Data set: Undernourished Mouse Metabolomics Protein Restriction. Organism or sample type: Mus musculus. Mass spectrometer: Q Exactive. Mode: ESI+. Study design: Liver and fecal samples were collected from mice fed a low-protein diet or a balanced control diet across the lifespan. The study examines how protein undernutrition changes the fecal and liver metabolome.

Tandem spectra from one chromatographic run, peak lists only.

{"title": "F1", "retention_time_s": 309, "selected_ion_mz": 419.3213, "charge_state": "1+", "mzs": [57.0709, 71.0865, 85.1024, 127.1499, 149.0255, 295.1458], "intensities": [51, 100, 59, 6, 83, 5]}

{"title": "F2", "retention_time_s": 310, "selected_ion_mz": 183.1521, "mzs": [56.9432, 57.0709, 72.0818, 72.9381, 113.9653, 156.1407], "intensities": [5, 17, 100, 5, 22, 7]}

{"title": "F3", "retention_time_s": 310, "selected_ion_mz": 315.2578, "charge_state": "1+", "mzs": [55.0553, 57.0708, 61.0292, 67.0552, 69.0708, 79.0554, 81.0710, 83.0502, 93.0712, 95.0868, 97.0659, 97.1026, 111.1181, 119.0877, 121.1029, 139.1138, 147.0614, 149.0988, 169.0214, 180.9288, 185.1200, 195.0320, 203.1306, 211.9910, 240.0397, 255.1168, 259.1940], "intensities": [12, 5, 4, 11, 35, 12, 22, 8, 24, 15, 12, 14, 5, 5, 54, 51, 5, 8, 5, 6, 8, 12, 100, 6, 5, 6, 29]}

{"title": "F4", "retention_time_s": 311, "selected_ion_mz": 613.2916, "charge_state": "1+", "mzs": [81.0710, 93.0711, 95.0870, 105.0713, 107.0870, 109.1025, 119.0873, 126.0237, 131.0873, 133.1030, 143.0877, 145.1032, 157.1037, 159.1191, 171.1192, 183.1194, 185.1350, 199.1510, 208.0663, 209.1353, 213.1666, 227.1463, 319.2463, 337.2570, 462.2733, 480.2841, 498.2950, 516.3056], "intensities": [14, 12, 13, 16, 17, 10, 15, 100, 12, 12, 10, 15, 15, 19, 11, 12, 15, 19, 11, 28, 14, 21, 19, 27, 99, 52, 33, 13]}

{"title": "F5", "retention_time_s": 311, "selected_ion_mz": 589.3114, "mzs": [136.0777, 164.0730, 180.1044, 211.1256, 225.1414, 343.1696, 464.2215, 465.2318, 589.3111], "intensities": [25, 18, 8, 7, 7, 100, 7, 5, 20]}

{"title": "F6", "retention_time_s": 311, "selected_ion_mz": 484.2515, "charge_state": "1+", "mzs": [110.0617, 152.0727, 166.0887, 180.1045, 194.0838, 197.1104, 198.1181, 271.1479, 299.1432, 303.1748, 331.1696, 359.1647], "intensities": [13, 20, 17, 22, 4, 4, 4, 16, 4, 10, 20, 100]}

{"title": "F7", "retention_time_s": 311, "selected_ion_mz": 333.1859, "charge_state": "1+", "mzs": [69.0708, 79.0555, 81.0711, 93.0713, 120.0825, 121.1034, 134.0980, 137.0618, 139.1136, 162.0934, 167.0722, 203.1304, 213.1050, 217.1361, 227.1211, 228.1289, 241.1011, 242.1437, 243.1532, 245.1310, 257.1677, 259.1944, 260.1974, 283.1104, 301.1260, 301.1591, 302.1664, 333.1847], "intensities": [6, 6, 10, 8, 11, 7, 6, 7, 9, 8, 6, 15, 11, 12, 18, 9, 6, 6, 24, 21, 100, 12, 9, 6, 10, 28, 8, 76]}

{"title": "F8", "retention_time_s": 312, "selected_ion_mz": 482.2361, "mzs": [110.0617, 120.0824, 124.0774, 135.0695, 152.0727, 164.0731, 166.0887, 180.1042, 197.1099, 198.1179, 211.1260, 212.1340, 225.1052, 226.1127, 239.1213, 253.1370, 269.1317, 270.1393, 271.1476, 299.1432, 329.1549, 330.1614, 331.1702, 358.1569, 359.1647, 454.2405, 482.2351], "intensities": [8, 7, 13, 14, 14, 5, 6, 7, 12, 10, 10, 4, 5, 12, 4, 5, 14, 7, 28, 21, 4, 14, 18, 43, 100, 8, 42]}

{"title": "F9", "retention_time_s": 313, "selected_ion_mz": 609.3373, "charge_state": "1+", "mzs": [120.0825, 124.0775, 138.0932, 164.0730, 180.1044, 303.1744], "intensities": [5, 22, 8, 6, 100, 41]}

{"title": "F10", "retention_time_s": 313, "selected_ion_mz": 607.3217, "mzs": [120.0823, 122.0618, 124.0775, 136.0776, 138.0936, 164.0727, 180.1045, 287.1436, 301.1586, 303.1753, 317.1538, 484.2523], "intensities": [7, 17, 11, 4, 9, 11, 100, 4, 43, 13, 10, 7]}

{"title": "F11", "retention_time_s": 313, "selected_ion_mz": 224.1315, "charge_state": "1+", "mzs": [58.0662, 60.0818, 77.0396, 79.0554, 91.0555, 93.0712, 95.0504, 105.0463, 113.9653, 119.0509, 121.0665, 141.9603, 155.9768, 159.9710, 165.0569, 200.9746, 224.1311], "intensities": [17, 7, 5, 25, 19, 76, 7, 4, 6, 9, 19, 3, 4, 3, 36, 3, 100]}

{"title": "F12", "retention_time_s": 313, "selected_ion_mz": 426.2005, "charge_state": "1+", "mzs": [55.0552, 67.0552, 69.0710, 81.0710, 93.0712, 97.1025, 109.1027, 121.1031, 125.0976, 126.0239, 137.0982, 149.0980, 165.0933, 177.0934, 189.0942, 203.1099, 205.1254, 208.0660, 283.1727, 301.1845, 426.1986], "intensities": [5, 5, 4, 4, 5, 4, 9, 6, 4, 12, 11, 11, 100, 8, 11, 24, 7, 6, 8, 22, 15]}

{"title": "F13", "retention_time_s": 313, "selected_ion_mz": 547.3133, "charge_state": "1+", "mzs": [67.0551, 79.0552, 81.0710, 91.0558, 93.0713, 95.0869, 97.0663, 105.0715, 107.0873, 109.1028, 123.1188, 126.0237, 131.0880, 133.1031, 135.1186, 145.1033, 147.1181, 159.1191, 195.9123, 208.0661, 223.7904, 239.9031, 387.2607, 393.4586, 476.2480, 494.2666, 512.2750, 515.9255], "intensities": [15, 11, 22, 10, 18, 25, 7, 23, 23, 8, 8, 100, 12, 19, 11, 23, 11, 13, 8, 12, 8, 7, 34, 8, 11, 13, 83, 8]}

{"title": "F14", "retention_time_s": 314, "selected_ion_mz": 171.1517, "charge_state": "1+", "mzs": [55.0553, 72.0454, 83.0866, 89.0721, 89.9414, 100.1135, 130.9678, 171.1515], "intensities": [28, 100, 29, 90, 4, 8, 4, 83]}

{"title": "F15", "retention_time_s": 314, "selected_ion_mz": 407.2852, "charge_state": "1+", "mzs": [67.0553, 79.0553, 81.0710, 91.0554, 93.0712, 95.0868, 105.0711, 107.0871, 119.0871, 131.0874, 133.1028, 143.0874, 145.1029, 147.1191, 157.1031, 159.1192, 171.1188, 185.1359, 197.1352, 199.1508, 209.1350, 213.1672, 227.1463, 325.2562, 335.2409, 353.2516, 371.2618, 389.2737], "intensities": [17, 13, 18, 15, 25, 18, 23, 43, 26, 14, 13, 20, 36, 20, 26, 18, 19, 13, 16, 20, 15, 37, 18, 27, 13, 95, 100, 37]}

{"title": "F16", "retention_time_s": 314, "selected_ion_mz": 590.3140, "mzs": [136.0777, 137.0809, 164.0731, 180.1050, 211.1261, 225.1422, 283.1465, 343.1696, 344.1723, 465.2286, 590.3098], "intensities": [28, 6, 21, 5, 9, 7, 4, 100, 39, 9, 14]}

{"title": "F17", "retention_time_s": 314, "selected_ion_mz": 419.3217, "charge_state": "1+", "mzs": [57.0710, 71.0866, 85.1024, 127.1502, 149.0254], "intensities": [49, 100, 48, 7, 72]}

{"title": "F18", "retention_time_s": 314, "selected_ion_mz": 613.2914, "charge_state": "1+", "mzs": [79.0554, 81.0710, 93.0712, 95.0867, 105.0714, 107.0871, 109.1029, 119.0874, 126.0237, 131.0875, 133.1033, 145.1034, 157.1033, 159.1191, 171.1194, 183.1194, 185.1353, 199.1512, 208.0668, 209.1353, 213.1666, 227.1459, 319.2465, 337.2569, 462.2735, 480.2843, 498.2948, 516.3060], "intensities": [10, 15, 12, 10, 14, 17, 10, 14, 100, 12, 14, 14, 19, 19, 13, 12, 14, 18, 15, 35, 15, 22, 18, 28, 100, 48, 33, 12]}

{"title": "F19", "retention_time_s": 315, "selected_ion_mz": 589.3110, "mzs": [136.0776, 164.0728, 180.1045, 211.1259, 225.1418, 343.1697, 464.2224, 465.2312, 589.3080], "intensities": [20, 17, 6, 9, 7, 100, 6, 5, 18]}

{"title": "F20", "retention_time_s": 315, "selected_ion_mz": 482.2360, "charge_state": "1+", "mzs": [110.0615, 120.0826, 124.0774, 135.0697, 152.0728, 166.0885, 180.1054, 197.1099, 198.1175, 211.1256, 212.1336, 225.1052, 226.1136, 253.1362, 257.1309, 269.1318, 270.1392, 271.1476, 285.1273, 299.1427, 313.1581, 329.1536, 330.1617, 331.1698, 358.1570, 359.1647, 454.2395, 482.2351], "intensities": [9, 8, 14, 14, 14, 9, 6, 10, 8, 11, 6, 8, 11, 5, 4, 14, 6, 31, 5, 19, 4, 4, 17, 21, 47, 100, 8, 44]}

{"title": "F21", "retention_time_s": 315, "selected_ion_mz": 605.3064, "mzs": [72.0243, 120.0825, 124.0773, 134.0980, 137.0613, 138.0646, 138.0932, 148.0774, 166.0887, 180.1044, 229.1358, 255.1160, 257.1322, 285.1267, 289.1575, 291.1747, 301.1585, 303.1391, 303.1737, 315.1375, 439.6911, 475.9722, 480.2225, 605.3082], "intensities": [4, 9, 14, 8, 15, 5, 10, 13, 37, 100, 22, 8, 27, 6, 27, 10, 16, 14, 13, 9, 5, 6, 9, 11]}

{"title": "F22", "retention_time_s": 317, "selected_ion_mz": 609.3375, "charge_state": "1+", "mzs": [120.0825, 124.0775, 138.0935, 164.0731, 180.1044, 303.1745, 484.2503], "intensities": [5, 21, 7, 5, 100, 45, 5]}

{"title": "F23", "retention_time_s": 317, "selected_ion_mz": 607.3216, "mzs": [120.0824, 122.0618, 124.0775, 138.0933, 164.0730, 180.1045, 287.1434, 301.1590, 303.1743, 482.2334, 484.2484], "intensities": [6, 6, 18, 8, 11, 100, 4, 15, 28, 4, 5]}

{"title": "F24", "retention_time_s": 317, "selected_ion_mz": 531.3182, "mzs": [55.0553, 93.0712, 95.0868, 108.0128, 119.0875, 123.0823, 126.0238, 143.0876, 145.1029, 157.1033, 159.1185, 169.1031, 183.1196, 185.1354, 199.1508, 208.0666, 209.1349, 225.1660, 227.1458, 235.1509, 253.1619, 317.2305, 335.2415, 353.2515, 460.2582, 478.2686, 496.2781, 514.2881], "intensities": [7, 6, 13, 10, 11, 6, 100, 8, 10, 16, 10, 6, 10, 7, 9, 14, 10, 7, 10, 15, 9, 13, 30, 7, 25, 65, 22, 15]}

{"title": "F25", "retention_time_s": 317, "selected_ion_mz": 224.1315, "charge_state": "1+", "mzs": [58.0662, 60.0817, 77.0397, 79.0554, 91.0555, 93.0712, 95.0505, 113.9654, 119.0508, 121.0665, 141.9606, 155.9768, 159.9713, 165.0569, 200.9756, 224.1313], "intensities": [14, 7, 4, 26, 23, 73, 6, 5, 7, 21, 3, 5, 4, 39, 4, 100]}

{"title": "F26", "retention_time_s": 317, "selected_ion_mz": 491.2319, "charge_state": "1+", "mzs": [67.0552, 69.0709, 70.0298, 79.0553, 81.0710, 88.0405, 91.0555, 93.0712, 95.0870, 105.0714, 119.0871, 120.0132, 402.1819, 491.2312], "intensities": [5, 4, 8, 6, 6, 100, 8, 5, 4, 10, 7, 7, 22, 12]}

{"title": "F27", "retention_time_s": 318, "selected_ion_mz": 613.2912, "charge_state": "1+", "mzs": [81.0710, 93.0711, 95.0870, 105.0714, 107.0870, 119.0872, 126.0238, 131.0872, 133.1031, 143.0877, 145.1033, 157.1034, 159.1190, 171.1194, 183.1196, 185.1354, 199.1511, 208.0669, 209.1355, 211.1507, 213.1666, 227.1465, 319.2466, 337.2572, 462.2733, 480.2841, 498.2955, 516.3046], "intensities": [15, 13, 14, 17, 16, 17, 100, 12, 15, 10, 15, 16, 20, 10, 12, 13, 14, 14, 32, 10, 14, 17, 19, 32, 97, 52, 31, 14]}

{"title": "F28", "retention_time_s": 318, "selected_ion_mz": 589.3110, "mzs": [108.0825, 121.0902, 136.0777, 164.0729, 180.1046, 211.1259, 224.1339, 225.1414, 269.1323, 283.1479, 297.1275, 299.1428, 301.1599, 304.1491, 318.1650, 332.1802, 333.1881, 343.1696, 346.1956, 348.2120, 392.2022, 405.2106, 406.2178, 421.2424, 464.2241, 465.2318, 466.2398, 589.3100], "intensities": [11, 5, 22, 17, 5, 20, 6, 14, 6, 4, 5, 14, 7, 5, 10, 8, 46, 100, 85, 34, 12, 5, 23, 10, 96, 55, 9, 76]}

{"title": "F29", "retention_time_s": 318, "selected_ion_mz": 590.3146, "mzs": [108.0823, 136.0777, 164.0729, 180.1040, 211.1255, 212.1304, 225.1412, 299.1425, 300.1462, 332.1782, 333.1874, 334.1910, 343.1697, 344.1728, 346.1960, 347.1989, 348.2112, 349.2159, 392.2018, 405.2087, 406.2174, 407.2207, 422.2437, 464.2240, 465.2289, 466.2360, 467.2452, 590.3129], "intensities": [10, 25, 20, 6, 19, 8, 9, 13, 6, 9, 41, 26, 100, 44, 65, 55, 24, 18, 8, 8, 21, 13, 7, 65, 98, 38, 9, 65]}

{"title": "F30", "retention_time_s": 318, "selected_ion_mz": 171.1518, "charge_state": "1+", "mzs": [55.0553, 72.0454, 83.0867, 89.0721, 89.9414, 100.1134, 148.9794, 171.1515], "intensities": [22, 100, 25, 90, 5, 7, 4, 87]}

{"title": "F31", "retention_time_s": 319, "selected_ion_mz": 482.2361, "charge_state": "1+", "mzs": [81.0711, 94.0668, 110.0613, 120.0823, 124.0771, 126.0243, 135.0697, 152.0728, 164.0733, 166.0889, 180.1043, 197.1098, 198.1175, 211.1261, 226.1124, 253.1373, 269.1314, 270.1395, 271.1476, 299.1437, 301.1569, 313.1586, 330.1624, 331.1691, 358.1570, 359.1651, 454.2386, 482.2352], "intensities": [6, 5, 6, 10, 11, 5, 10, 11, 8, 6, 8, 6, 6, 9, 15, 5, 8, 9, 21, 17, 5, 5, 18, 15, 44, 100, 6, 44]}

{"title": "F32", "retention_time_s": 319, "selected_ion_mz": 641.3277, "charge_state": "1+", "mzs": [120.0825, 124.0776, 134.0987, 138.0934, 148.0774, 162.0936, 166.0885, 180.1045, 206.0832, 208.0990, 216.1045, 262.1108, 273.1281, 280.1217, 303.1744, 308.1166, 393.1705, 398.2136, 516.2408], "intensities": [8, 23, 5, 10, 6, 22, 5, 100, 7, 11, 14, 5, 4, 8, 23, 14, 6, 18, 4]}

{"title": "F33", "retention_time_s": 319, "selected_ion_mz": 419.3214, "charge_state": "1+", "mzs": [57.0710, 71.0866, 85.1023, 127.1501, 149.0255], "intensities": [45, 100, 52, 5, 85]}

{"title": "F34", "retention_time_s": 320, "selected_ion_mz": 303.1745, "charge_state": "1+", "mzs": [120.0824, 121.0904, 124.0775, 138.0931, 180.1045, 229.1369, 243.1524, 257.1319, 285.1263, 303.1740], "intensities": [11, 5, 35, 11, 100, 5, 4, 16, 11, 11]}

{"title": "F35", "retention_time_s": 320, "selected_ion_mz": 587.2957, "mzs": [120.0820, 121.0902, 122.0987, 147.0119, 211.1257, 249.2537, 297.1276, 299.1437, 301.1597, 318.1638, 331.1731, 333.1883, 343.1714, 346.1956, 348.2115, 404.1996, 405.2064, 406.2161, 421.2423, 464.2238, 465.2333, 469.7427, 587.2931], "intensities": [7, 9, 7, 7, 12, 6, 13, 27, 8, 10, 9, 44, 10, 83, 41, 11, 8, 21, 14, 100, 61, 7, 68]}

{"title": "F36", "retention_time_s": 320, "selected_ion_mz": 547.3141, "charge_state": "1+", "mzs": [67.0553, 79.0552, 81.0709, 93.0711, 95.0869, 105.0351, 105.0714, 106.0382, 107.0506, 107.0870, 108.0125, 108.0537, 109.1023, 119.0874, 121.1028, 126.0238, 127.0409, 131.0873, 133.1034, 143.0876, 161.1348, 173.1349, 267.0892, 268.0928, 387.2575, 476.2526, 494.2648, 512.2736], "intensities": [9, 9, 14, 22, 21, 100, 20, 22, 41, 15, 11, 12, 10, 12, 12, 69, 9, 9, 12, 8, 9, 8, 18, 14, 24, 9, 13, 62]}

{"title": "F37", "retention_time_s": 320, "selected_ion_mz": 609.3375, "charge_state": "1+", "mzs": [120.0825, 124.0775, 136.0775, 138.0934, 164.0729, 180.1045, 287.1425, 303.1744, 484.2502], "intensities": [5, 22, 4, 7, 10, 100, 4, 40, 7]}

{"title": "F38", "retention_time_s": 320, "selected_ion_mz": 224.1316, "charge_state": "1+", "mzs": [58.0662, 60.0818, 77.0396, 79.0554, 91.0556, 93.0712, 95.0504, 113.9653, 119.0507, 121.0667, 131.9764, 141.9608, 155.9766, 165.0571, 200.9749, 224.1313], "intensities": [16, 13, 5, 23, 22, 78, 9, 7, 7, 25, 4, 6, 5, 41, 3, 100]}

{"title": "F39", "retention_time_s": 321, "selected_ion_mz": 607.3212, "mzs": [120.0822, 124.0775, 138.0939, 180.1044, 287.1428, 301.1591, 303.1743, 305.1535], "intensities": [7, 22, 7, 100, 7, 9, 36, 12]}

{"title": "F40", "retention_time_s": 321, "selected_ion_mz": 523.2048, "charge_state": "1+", "mzs": [67.0554, 70.0299, 74.0070, 79.0555, 81.0711, 88.0404, 91.0557, 93.0713, 95.0871, 97.0123, 105.0716, 107.0872, 119.0876, 120.0130, 121.1033, 127.0225, 131.0877, 133.1035, 136.9753, 147.1196, 154.0013, 189.1663, 221.1378, 231.1788, 281.1617, 283.1788, 378.8025, 402.1817], "intensities": [19, 11, 16, 10, 19, 100, 16, 13, 9, 7, 20, 11, 15, 40, 8, 8, 7, 9, 6, 7, 26, 9, 6, 6, 7, 10, 6, 47]}

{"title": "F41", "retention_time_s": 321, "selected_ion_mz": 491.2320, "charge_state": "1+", "mzs": [67.0552, 69.0709, 70.0297, 79.0552, 81.0711, 88.0405, 91.0555, 93.0712, 95.0870, 105.0712, 119.0875, 189.1657, 402.1819, 491.2323], "intensities": [4, 5, 10, 7, 9, 100, 9, 6, 5, 11, 6, 4, 21, 11]}

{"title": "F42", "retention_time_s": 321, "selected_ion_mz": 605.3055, "mzs": [120.0825, 124.0775, 134.0986, 138.0932, 148.0777, 166.0885, 180.1045, 243.1162, 255.1165, 285.1269, 289.1597, 299.1429, 301.1590, 303.1398, 303.1744, 305.1533, 480.2225], "intensities": [6, 26, 6, 9, 6, 9, 100, 9, 9, 8, 5, 7, 14, 5, 20, 4, 18]}

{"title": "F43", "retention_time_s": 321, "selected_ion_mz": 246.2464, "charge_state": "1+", "mzs": [57.0710, 70.0662, 71.0866, 88.0770, 102.0927, 106.0877, 228.2354, 246.2462], "intensities": [8, 10, 2, 16, 3, 6, 6, 100]}

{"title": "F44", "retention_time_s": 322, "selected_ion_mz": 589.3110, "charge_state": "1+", "mzs": [108.0824, 121.0904, 211.1261, 224.1333, 225.1418, 255.1158, 299.1434, 301.1592, 304.1483, 318.1642, 331.1744, 332.1800, 333.1877, 343.1710, 346.1958, 348.2113, 392.2024, 405.2094, 406.2184, 421.2386, 464.2244, 465.2319, 466.2423, 589.3102], "intensities": [8, 6, 15, 4, 5, 4, 16, 7, 4, 14, 4, 10, 51, 6, 100, 36, 9, 6, 20, 9, 97, 50, 9, 85]}

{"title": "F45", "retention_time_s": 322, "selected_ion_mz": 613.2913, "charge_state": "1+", "mzs": [81.0709, 93.0713, 95.0870, 105.0714, 107.0870, 119.0872, 121.1029, 126.0238, 131.0874, 133.1033, 145.1033, 157.1037, 159.1191, 171.1191, 183.1198, 185.1350, 199.1508, 208.0671, 209.1353, 213.1663, 227.1463, 227.1818, 319.2469, 337.2570, 462.2735, 480.2844, 498.2950, 516.3063], "intensities": [14, 14, 14, 15, 16, 14, 8, 100, 11, 11, 15, 18, 20, 12, 10, 16, 19, 12, 27, 14, 18, 9, 20, 28, 99, 48, 30, 14]}

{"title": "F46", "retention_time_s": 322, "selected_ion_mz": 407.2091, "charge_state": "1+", "mzs": [61.0117, 67.0553, 79.0552, 81.0710, 84.0820, 87.0276, 95.0868, 105.0715, 123.0822, 129.1041, 130.0880, 171.0867, 189.1261, 206.1558, 219.0902, 254.1614, 302.1655, 353.2516, 359.2039, 371.2637, 389.1979, 407.2092], "intensities": [6, 6, 6, 9, 100, 4, 31, 4, 70, 22, 7, 22, 9, 4, 45, 16, 13, 7, 22, 8, 5, 12]}

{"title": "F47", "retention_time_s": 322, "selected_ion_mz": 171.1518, "mzs": [55.0553, 72.0454, 83.0866, 89.0722, 100.1138, 148.9791, 153.0928, 171.1516], "intensities": [18, 100, 30, 81, 5, 5, 4, 85]}

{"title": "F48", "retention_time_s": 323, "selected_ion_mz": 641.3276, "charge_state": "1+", "mzs": [120.0826, 124.0775, 138.0935, 162.0937, 180.1045, 206.0848, 208.0999, 216.1051, 262.1113, 280.1214, 303.1744, 308.1169, 393.1698, 398.2121], "intensities": [7, 24, 10, 16, 100, 5, 10, 10, 6, 7, 38, 23, 5, 11]}

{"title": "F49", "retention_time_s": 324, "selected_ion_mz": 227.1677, "mzs": [57.0709, 153.0932, 209.1566, 227.1669], "intensities": [17, 11, 100, 4]}

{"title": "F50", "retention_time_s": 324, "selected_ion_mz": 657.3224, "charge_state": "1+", "mzs": [120.0827, 124.0775, 138.0931, 162.0936, 180.1046, 206.0836, 216.1050, 303.1749, 308.1188, 414.2072, 472.2112, 532.2288], "intensities": [7, 22, 11, 12, 100, 4, 7, 56, 13, 9, 4, 5]}

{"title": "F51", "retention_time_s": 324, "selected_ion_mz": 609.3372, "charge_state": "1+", "mzs": [120.0824, 124.0775, 138.0935, 164.0726, 180.1044, 303.1745, 319.1697, 484.2523], "intensities": [4, 21, 8, 8, 100, 32, 6, 5]}
